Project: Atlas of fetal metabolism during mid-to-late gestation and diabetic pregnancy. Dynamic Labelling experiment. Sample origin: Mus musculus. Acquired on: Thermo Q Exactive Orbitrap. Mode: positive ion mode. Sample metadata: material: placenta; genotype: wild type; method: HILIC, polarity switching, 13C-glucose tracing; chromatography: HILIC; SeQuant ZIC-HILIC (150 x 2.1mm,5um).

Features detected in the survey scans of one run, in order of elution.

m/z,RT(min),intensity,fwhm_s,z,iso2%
157.170,18.37,4.9e3,105,-,-
212.072,18.37,4.8e3,26,-,-
299.257,18.37,3.4e3,111,-,-
137.065,18.37,3.4e3,39,-,-
214.179,18.37,3.2e3,56,-,-
392.286,18.37,3.2e3,33,-,-
112.076,18.43,6.9e3,36,-,-
197.117,18.43,4.5e3,115,-,-
171.101,18.43,4.5e3,85,-,-
126.055,18.43,4.4e3,56,-,-
335.944,18.43,4.1e3,115,-,-
132.077,18.43,3.6e3,78,-,-
253.179,18.43,3.4e3,178,-,-
200.128,18.43,3.3e3,66,-,-
240.170,18.43,3.3e3,16,-,-
370.185,18.43,3.1e3,85,-,-
194.137,18.43,3.1e3,102,-,-
138.091,18.43,3.1e3,43,-,-
212.139,18.48,3.7e3,72,-,-
285.180,18.48,3.5e3,39,-,-
139.086,18.48,3.1e3,95,-,-
105.070,18.48,3.1e3,46,-,-
121.966,18.48,3.1e3,36,-,-
88.022,18.48,2.9e3,49,-,-
284.920,18.53,4.6e3,310,-,-
410.017,18.53,3.9e3,16,-,-
195.138,18.53,3.8e3,59,-,-
156.990,18.53,3.8e3,49,-,-
162.076,18.53,3.3e3,62,-,-
140.959,18.53,3.2e3,30,-,-
112.076,18.59,6.2e3,20,-,-
227.200,18.59,3.5e3,128,-,-
356.891,18.59,3.3e3,29,-,-
476.851,18.59,3.2e3,16,-,-
167.143,18.59,3.1e3,52,-,-
95.061,18.64,5.9e4,39,-,-
130.122,18.64,3.2e3,158,-,-
438.853,18.70,3.3e3,26,-,-
379.873,18.70,3.0e3,46,-,-
126.054,18.75,3.4e3,36,-,-
175.000,18.75,2.8e3,52,-,-
154.122,18.75,2.7e3,26,-,-
118.069,18.81,4.8e3,770,-,-
256.263,18.81,3.7e3,183,-,-
110.105,18.81,2.9e3,20,-,-
166.086,18.81,2.9e3,20,-,-
224.127,18.86,3.2e3,36,-,-
170.081,18.86,2.8e3,36,-,-
108.045,18.86,2.6e3,33,-,-
136.112,18.97,3.5e3,33,-,-
244.945,18.97,3.2e3,59,-,-
149.096,18.97,2.6e3,13,-,-
112.076,19.03,7.0e3,56,-,-
212.164,19.03,3.0e3,33,-,-
213.148,19.03,2.9e3,62,-,-
85.065,19.03,2.9e3,16,-,-
182.117,19.03,2.7e3,26,-,-
145.019,19.08,4.6e4,62,-,-
124.039,19.08,6.9e3,417,-,-
376.890,19.08,4.0e3,224,-,-
225.184,19.08,3.4e3,42,-,-
184.919,19.08,2.9e3,33,-,-
594.806,19.08,2.9e3,26,-,-
212.127,19.13,6.5e3,72,-,-
179.106,19.13,2.9e3,115,-,-
212.059,19.19,4.5e3,69,-,-
222.946,19.19,3.3e3,33,-,-
144.036,19.19,2.6e3,62,-,-
186.185,19.24,3.0e3,52,-,-
171.120,19.24,2.5e3,26,-,-
250.891,19.30,2.9e3,29,-,-
252.144,19.30,2.4e3,29,-,-
193.094,19.35,6.1e4,543,-,-
366.869,19.35,4.6e3,363,-,-
204.123,19.35,3.8e3,59,-,-
116.962,19.35,2.9e3,33,-,-
173.017,19.35,2.6e3,42,-,-
95.061,19.41,6.1e4,75,-,-
374.902,19.41,5.5e4,523,-,-
137.025,19.41,4.9e3,377,-,-
344.227,19.41,3.2e3,39,-,-
171.153,19.41,2.6e3,26,-,-
340.915,19.46,3.6e3,174,-,-
356.891,19.46,3.4e3,56,-,-
112.109,19.46,3.1e3,23,-,-
139.086,19.46,3.1e3,33,-,-
81.045,19.46,3.0e3,20,-,-
167.143,19.46,2.7e3,23,-,-
133.086,19.46,2.6e3,72,-,-
151.075,19.52,3.4e3,108,-,-
147.076,19.52,3.0e3,16,-,-
136.021,19.57,4.6e4,150,-,-
160.967,19.57,3.7e3,95,-,-
663.965,19.57,3.4e3,26,-,-
234.089,19.62,4.8e3,29,-,-
298.922,19.62,4.6e3,483,-,-
155.081,19.62,3.7e3,105,-,-
223.168,19.62,3.5e3,39,-,-
201.123,19.62,2.9e3,16,-,-
262.124,19.62,2.3e3,23,-,-
